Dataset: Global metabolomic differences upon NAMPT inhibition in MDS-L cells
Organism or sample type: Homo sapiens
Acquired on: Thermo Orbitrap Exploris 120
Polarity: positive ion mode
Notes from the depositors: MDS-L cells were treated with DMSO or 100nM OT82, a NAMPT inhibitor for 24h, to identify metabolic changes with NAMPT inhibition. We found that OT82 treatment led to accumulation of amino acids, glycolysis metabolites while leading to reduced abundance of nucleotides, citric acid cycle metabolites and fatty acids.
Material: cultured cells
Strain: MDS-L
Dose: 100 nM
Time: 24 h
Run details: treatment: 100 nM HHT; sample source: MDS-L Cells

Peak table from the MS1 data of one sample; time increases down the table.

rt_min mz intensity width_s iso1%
2.63 112.087 8.7e4 2 -
2.63 202.135 8.3e4 2 -
2.63 98.071 7.0e4 2 -
2.63 110.071 6.2e4 4 -
2.63 153.113 5.8e4 2 -
2.63 97.076 5.7e4 2 -
2.63 96.068 5.4e4 2 -
2.63 122.071 5.2e4 2 -
2.63 138.103 3.4e4 2 -
2.63 70.065 3.3e4 2 -
2.64 496.421 1.9e5 3 29
2.64 452.337 3.2e4 1 -
2.65 179.093 5.2e4 2 -
2.65 684.203 4.2e4 21 -
2.65 176.106 3.4e4 2 -
2.65 161.082 3.1e4 2 -
2.65 548.301 3.1e5 2 34
2.65 531.274 2.3e5 2 35
2.65 452.395 2.2e5 2 25
2.65 569.230 1.7e5 2 33
2.65 363.311 1.2e5 3 24
2.65 574.317 5.7e4 2 43
2.65 195.123 3.2e4 3 -
2.65 433.293 3.2e4 5 -
2.66 380.337 5.1e5 3 23
2.66 408.369 4.7e5 3 24
2.66 121.966 1.5e5 18 -
2.66 604.364 5.5e4 2 38
2.66 510.277 3.5e4 2 -
2.66 151.097 3.0e4 4 -
2.66 101.035 3.0e4 3 -
2.66 407.277 5.0e4 2 -
2.67 427.246 1.8e5 2 20
2.67 364.342 3.9e5 3 22
2.67 450.321 7.9e4 2 20
2.67 392.314 4.0e4 2 -
2.68 336.311 1.6e5 3 22
2.68 83.061 1.6e5 1 -
2.68 99.056 1.5e5 1 -
2.68 906.826 5.3e4 21 -
2.68 714.214 3.2e4 9 -
2.70 428.802 3.4e4 3 54
2.70 429.261 6.5e4 2 31
2.70 99.055 3.8e5 1 -
2.70 83.061 3.5e5 1 -
2.71 431.280 3.0e4 3 -
2.71 81.053 8.5e4 52 -
2.71 319.284 5.2e4 2 -
2.71 494.841 3.5e4 1 -
2.72 140.068 6.5e4 30 -
2.72 136.087 3.0e4 6 -
2.72 83.061 4.9e5 1 -
2.72 87.092 2.6e5 4 -
2.72 140.082 1.7e5 6 -
2.72 126.103 1.3e5 6 -
2.72 111.092 1.3e5 1 -
2.72 97.076 9.7e4 3 -
2.72 110.071 9.5e4 6 -
2.72 112.087 7.4e4 6 -
2.72 96.068 6.2e4 5 -
2.72 153.113 5.7e4 3 -
2.72 122.071 5.2e4 6 -
2.72 95.061 4.9e4 2 -
2.72 155.129 4.5e4 4 -
2.72 149.082 3.7e4 3 -
2.72 129.066 2.9e4 3 -
2.73 472.828 3.3e4 2 53
2.73 297.240 2.0e5 2 18
2.73 407.277 3.7e4 2 -
2.74 376.319 1.2e5 2 21
2.74 450.815 4.7e4 2 46
2.74 336.326 4.0e4 2 -
2.74 128.118 2.5e5 6 -
2.74 111.092 9.5e4 1 -
2.74 702.537 7.3e4 3 41
2.74 707.492 4.3e4 3 37
2.74 161.082 3.3e4 2 -
2.74 169.145 3.3e4 6 -
2.75 658.511 1.4e5 3 37
2.75 427.246 7.5e4 2 37
2.75 450.321 5.4e4 2 26
2.75 138.103 3.1e4 6 -
2.75 619.440 1.5e5 3 -
2.75 663.466 8.0e4 3 45
2.77 99.055 4.0e5 2 -
2.77 83.061 3.7e5 2 -
2.77 614.484 2.4e5 3 35
2.77 111.092 7.7e4 1 -
2.77 620.443 5.4e4 3 30
2.77 97.076 5.5e4 3 -
2.78 526.432 4.9e5 3 30
2.78 575.413 2.2e5 3 36
2.78 352.321 5.3e4 2 30
2.78 570.458 4.0e5 3 31
2.78 374.303 2.0e5 2 25
2.78 553.257 1.3e5 4 35
2.78 576.332 1.2e5 4 40
2.78 107.061 5.7e4 2 -
2.78 397.379 3.9e4 2 -
2.78 101.035 3.7e4 6 -
2.78 441.189 3.3e4 19 -
2.79 510.437 1.1e5 3 -
2.79 389.397 2.0e5 5 16
2.79 554.463 4.9e4 3 28
2.79 528.438 2.9e4 3 -
2.80 531.387 3.2e5 4 28
2.80 466.410 1.9e5 3 27
2.80 99.056 1.7e5 1 -
2.80 554.478 5.0e4 5 39
2.80 488.364 1.8e5 4 19
2.80 338.342 1.7e5 5 24
2.80 377.326 1.5e5 4 19
2.80 511.440 3.6e4 3 -
2.81 425.288 1.2e5 2 29
2.81 151.096 5.5e4 3 -
2.81 448.363 4.5e4 2 -
2.81 195.123 4.0e4 3 -
2.81 103.956 8.6e4 19 -
2.81 768.552 3.1e4 31 -
2.82 311.256 2.3e5 4 17
2.83 95.061 6.5e4 1 -
2.83 125.090 4.3e4 1 -
2.83 99.055 4.9e5 1 -
2.83 83.061 4.5e5 1 -
2.83 126.103 1.4e5 2 -
2.83 111.092 1.2e5 1 -
2.84 559.132 4.3e5 2 45
2.84 350.327 2.3e5 4 23
2.84 575.106 7.7e4 2 28
2.84 333.300 6.4e4 4 23
2.84 429.261 4.1e4 2 -
2.84 121.966 1.5e5 11 -
2.84 582.208 1.2e5 2 52
2.84 554.176 9.9e4 2 40
2.84 371.101 3.9e4 2 -
2.84 450.379 3.3e4 2 29
2.85 101.035 4.8e4 4 -
2.87 128.118 2.5e5 3 -
2.87 179.093 4.1e4 2 -
2.87 176.106 3.8e4 1 -
2.88 83.061 4.1e5 1 -
2.88 123.079 1.9e5 2 -
2.88 111.092 1.2e5 2 -
2.88 163.098 9.8e4 2 -
2.88 97.076 8.2e4 2 -
2.88 153.113 6.6e4 3 -
2.88 95.061 6.4e4 2 -
2.88 155.129 3.9e4 5 -
2.88 136.087 3.8e4 3 -
2.88 140.118 3.7e4 4 -
2.88 82.053 3.5e4 2 -
2.88 70.065 3.5e4 3 -
2.88 149.082 2.9e4 5 -
2.88 523.862 4.0e4 2 67
2.89 488.447 2.8e5 4 31
2.89 465.370 2.6e5 4 34
2.89 460.415 1.1e5 5 31
2.89 501.849 6.6e4 2 66
2.89 145.986 1.7e5 69 -
2.89 111.020 1.6e5 36 -
2.89 425.378 4.8e4 5 -
2.89 499.372 4.6e4 2 58
2.89 504.327 3.3e4 2 54
2.90 502.293 4.5e4 8 -
2.91 477.359 5.8e4 2 59
2.91 482.314 5.1e4 2 57
2.91 479.836 9.0e4 2 64
2.92 99.055 2.9e5 2 -
2.92 457.823 1.1e5 2 43
2.92 460.301 6.8e4 2 49
2.92 455.345 3.3e4 3 68
2.93 83.061 2.4e5 2 -
2.93 438.288 9.5e4 2 37
2.94 435.810 7.9e4 2 41
2.94 110.522 5.6e4 2 -
2.94 105.954 4.5e4 71 -
2.95 809.560 3.9e4 2 39
2.95 804.605 3.8e4 2 43
2.97 110.522 4.4e4 2 -
2.97 765.534 3.9e4 2 -
2.97 682.400 3.5e4 2 43
2.97 123.079 1.6e5 3 -
2.97 110.071 8.1e4 3 -
2.97 95.061 7.2e4 3 -
2.97 122.071 6.7e4 3 -
2.97 138.103 5.6e4 2 -
2.97 136.087 4.9e4 3 -
2.97 497.424 5.4e4 4 -
2.97 524.452 2.9e4 4 -
2.98 99.055 4.8e5 3 -
2.98 113.071 4.4e5 4 -
2.98 83.061 3.6e5 3 -
2.98 87.092 3.5e5 2 -
2.98 128.118 2.7e5 2 -
2.98 126.103 1.6e5 2 -
2.98 452.395 1.4e5 4 -
2.98 111.092 1.3e5 2 -
2.98 163.098 1.1e5 2 -
2.98 112.087 1.1e5 2 -
2.98 153.113 1.0e5 2 -
2.98 113.108 9.2e4 2 -
2.98 716.552 8.8e4 2 36
2.98 97.076 8.6e4 3 -
2.98 98.071 7.1e4 3 -
2.98 155.129 6.6e4 2 -
2.98 167.129 5.9e4 1 -
2.98 96.068 5.6e4 2 -
2.98 70.065 5.6e4 2 -
2.98 72.081 5.2e4 3 -
2.98 179.093 4.9e4 2 -
2.98 169.145 4.9e4 2 -
2.98 140.118 4.4e4 2 -
2.98 125.090 4.4e4 3 -
2.98 108.068 4.1e4 3 -
2.98 101.035 4.0e4 3 -
2.98 176.106 3.8e4 2 -
2.98 125.107 3.8e4 2 -
2.98 152.118 3.7e4 2 -
2.98 161.082 3.6e4 3 -
2.98 114.103 3.5e4 2 -
2.98 151.098 3.4e4 2 -
2.98 154.134 3.3e4 2 -
2.98 149.082 3.3e4 2 -
2.98 167.093 3.2e4 2 -
2.99 721.508 4.6e4 2 49
2.99 107.061 4.5e4 3 -
2.99 480.426 3.9e4 4 32
2.99 110.522 3.8e4 1 -
3.00 413.324 3.0e5 5 25
3.00 408.368 1.6e5 4 27
3.00 436.400 1.2e5 4 27
3.00 672.526 1.3e5 2 43
3.00 677.481 7.0e4 2 41
3.01 369.298 3.5e5 5 22
3.01 392.374 2.0e5 4 27
3.01 364.342 7.4e4 4 23
3.02 628.500 2.0e5 2 33
3.02 633.455 9.3e4 2 51
3.02 325.271 1.0e5 3 24
3.03 584.474 2.4e5 2 33
3.03 110.522 5.4e4 4 -
3.03 589.429 1.5e5 2 28
3.04 99.055 2.6e5 2 -
3.04 155.129 3.9e4 2 -
3.05 540.447 2.8e5 2 27
3.05 545.403 2.0e5 2 27
3.06 659.288 6.8e4 2 45
3.06 682.364 3.8e4 2 53
3.06 501.377 3.5e5 2 30
3.06 700.314 6.8e4 2 37
3.06 524.452 4.5e4 2 35
3.06 496.421 2.3e5 2 25
3.08 452.395 1.6e5 2 26
3.08 480.426 6.6e4 2 27
3.09 85.076 4.8e5 6 -
3.09 413.324 3.3e5 2 26
3.09 408.368 1.0e5 2 -
3.09 436.400 7.4e4 2 31
3.09 169.145 4.0e4 4 -
3.09 167.129 4.0e4 5 -
3.09 99.055 3.6e5 1 -
3.09 83.061 3.0e5 1 -
3.09 140.082 1.4e5 5 -
3.09 145.170 1.0e5 34 -
3.09 111.092 7.6e4 3 -
3.09 376.319 4.5e4 2 26
3.09 110.522 4.4e4 2 -
3.10 408.309 5.8e4 2 27
3.10 530.871 3.3e4 2 80
3.11 103.955 7.7e4 8 -
3.11 508.857 5.8e4 2 52
3.11 511.335 3.8e4 2 38
3.12 110.071 7.5e4 6 -
3.12 99.055 4.0e5 1 -
3.12 83.061 2.8e5 1 -
3.12 97.076 8.6e4 4 -
3.12 111.092 8.4e4 1 -
3.12 163.098 7.2e4 3 -
3.12 153.113 5.9e4 6 -
3.12 95.061 5.7e4 1 -
3.12 107.061 5.5e4 1 -
3.12 96.068 4.7e4 2 -
3.12 489.322 3.8e4 2 60
3.12 136.087 3.4e4 7 -
3.13 486.844 7.1e4 2 52
3.13 484.366 3.0e4 2 57
3.14 467.309 5.8e4 2 40
3.14 110.522 4.1e4 4 -
3.15 464.831 8.0e4 2 50
3.15 714.214 5.0e4 13 -
3.16 445.295 4.7e4 3 66
3.16 442.818 6.4e4 2 34
3.17 719.170 6.0e4 14 -
3.17 715.215 3.5e4 15 -
3.17 110.522 3.2e4 1 -
3.19 85.076 4.3e5 2 3
3.19 87.092 2.4e5 2 -
3.19 128.118 2.2e5 2 6
3.19 126.103 1.2e5 2 -
3.19 111.092 1.1e5 2 -
3.19 113.107 8.7e4 2 -
3.19 114.103 4.3e4 1 -
3.19 110.522 3.5e4 3 -
3.20 83.061 3.1e5 2 -
3.20 161.082 4.3e4 2 -
3.20 774.594 3.2e4 3 48
3.20 175.098 3.0e4 2 -
3.20 99.055 4.6e5 2 -
3.20 113.071 4.6e5 3 -
3.20 98.071 8.3e4 2 -
3.20 97.076 8.1e4 2 -
3.20 95.061 5.8e4 3 -
3.20 96.068 5.7e4 2 -
3.20 179.093 5.6e4 2 -
3.20 136.087 4.9e4 2 -
3.20 779.550 3.4e4 2 -
3.20 202.109 2.9e4 2 -
3.20 720.170 4.4e4 9 -
3.22 730.568 6.4e4 2 48
3.22 735.524 4.4e4 2 39
3.23 128.118 2.4e5 3 -
3.23 87.092 2.4e5 3 -
3.23 126.103 1.3e5 3 -
3.23 111.092 1.2e5 2 -
3.23 112.087 1.0e5 3 -
3.23 97.076 8.1e4 2 -
3.23 151.098 3.3e4 3 -
3.24 691.497 5.5e4 2 51
3.24 686.542 8.2e4 2 43
3.24 110.522 3.1e4 1 -
3.24 99.055 4.2e5 2 -
3.24 83.061 3.5e5 2 -
3.24 110.071 7.3e4 3 -
3.24 107.061 4.8e4 4 -
3.26 642.516 1.1e5 2 37
3.26 647.471 7.9e4 2 41
3.27 598.489 1.4e5 3 40
3.27 628.195 6.0e4 3 47
3.28 603.445 9.5e4 2 36
3.28 656.227 8.6e4 2 59
3.28 633.151 2.3e5 2 51
3.29 649.125 3.9e4 2 54
3.29 87.092 3.1e5 1 -
3.29 111.092 1.2e5 1 -
3.29 97.076 1.0e5 1 -
3.29 95.061 7.5e4 1 -
3.29 103.956 7.2e4 5 -
3.29 138.103 5.0e4 2 -
3.29 96.068 4.9e4 1 -
3.29 70.065 4.5e4 2 -
3.29 136.087 4.2e4 2 -
3.29 169.145 3.8e4 2 -
3.29 101.108 3.7e4 1 -
3.29 125.107 3.6e4 1 -
3.30 554.463 1.6e5 2 33
3.30 559.418 1.5e5 2 30
3.32 515.392 1.9e5 3 30
3.32 510.437 1.4e5 2 29
3.32 103.956 7.4e4 3 -
3.33 110.522 3.5e4 2 -
3.33 471.366 2.9e5 2 29
3.33 466.410 9.5e4 3 29
3.33 167.129 6.2e4 5 -
3.33 154.134 3.5e4 2 -
3.33 181.145 3.4e4 4 -
3.33 194.140 3.2e4 3 -
3.33 179.129 2.9e4 2 -
3.33 494.442 4.4e4 2 24
3.35 427.340 2.2e5 2 24
3.35 422.384 6.6e4 2 28
3.35 110.522 3.6e4 2 -
3.35 450.415 5.2e4 2 28
3.37 383.313 5.6e4 2 24
3.37 698.499 4.4e4 5 45
3.38 83.061 4.7e5 2 3
3.38 123.079 2.8e5 1 5
3.38 87.092 2.6e5 3 3
3.38 128.118 2.3e5 3 -
3.38 140.082 1.8e5 1 -
3.38 163.098 1.6e5 1 -
3.38 126.103 1.5e5 3 -
3.38 97.076 1.2e5 3 -
3.38 110.071 9.8e4 2 -
3.38 95.061 9.1e4 1 -
3.38 98.071 9.0e4 1 -
3.38 112.087 8.9e4 3 -
3.38 122.071 8.3e4 1 -
3.38 96.068 7.4e4 1 -
3.38 153.113 7.2e4 4 -
3.38 149.082 5.5e4 1 -
3.38 136.087 5.1e4 1 -
3.38 70.065 4.8e4 2 -
3.38 138.103 4.7e4 2 -
3.38 155.129 4.4e4 5 -
3.38 82.053 4.3e4 2 -
3.38 151.098 4.1e4 4 -
3.38 135.079 4.0e4 2 -
3.38 101.035 3.8e4 3 -
3.38 121.064 3.7e4 2 -
3.38 174.090 3.5e4 1 -
